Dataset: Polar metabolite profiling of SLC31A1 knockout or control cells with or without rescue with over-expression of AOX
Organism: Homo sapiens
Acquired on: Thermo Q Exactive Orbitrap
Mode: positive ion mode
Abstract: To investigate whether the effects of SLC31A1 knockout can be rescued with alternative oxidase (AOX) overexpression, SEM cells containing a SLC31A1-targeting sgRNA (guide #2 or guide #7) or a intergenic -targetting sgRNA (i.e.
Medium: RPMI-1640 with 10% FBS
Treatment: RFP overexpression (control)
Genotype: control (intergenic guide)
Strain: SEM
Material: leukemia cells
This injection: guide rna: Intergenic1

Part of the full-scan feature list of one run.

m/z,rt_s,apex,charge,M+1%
405.008,650,4.3e6,1,11
422.035,650,3.8e6,1,10
382.077,652,1.2e6,1,13
426.990,652,6.5e5,1,12
364.065,656,1.2e6,-,-
177.051,656,8.2e5,1,6
134.045,656,6.2e5,-,-
291.130,656,5.3e5,1,9
470.113,659,7.8e5,1,18
360.113,664,1.8e6,1,12
305.097,665,1.7e6,1,12
365.068,665,1.0e6,1,12
307.065,665,8.9e5,1,13
327.079,665,4.5e5,-,-
277.103,669,6.8e5,1,13
404.024,673,2.4e6,1,10
164.067,687,6.9e5,1,5
123.040,688,4.6e5,1,13
366.065,688,4.2e5,1,14
428.082,693,6.6e5,1,14
201.040,702,9.6e5,1,8
444.030,708,3.1e6,1,10
378.065,719,6.9e5,1,15
361.039,721,1.2e6,1,14
383.021,721,5.2e5,1,14
405.043,727,4.1e5,1,11
400.088,728,2.0e6,1,13
399.091,728,4.6e5,-,-
480.097,730,6.3e5,1,21
402.086,734,6.1e5,1,15
148.060,739,9.9e5,-,-
184.073,740,3.5e6,-,-
130.050,740,9.6e5,1,5
166.071,740,7.7e5,-,-
165.087,740,6.7e5,-,-
133.097,748,6.2e5,1,7
446.094,751,4.9e5,1,15
428.082,757,4.1e5,-,-
366.065,762,1.0e6,1,14
371.021,765,5.5e5,1,13
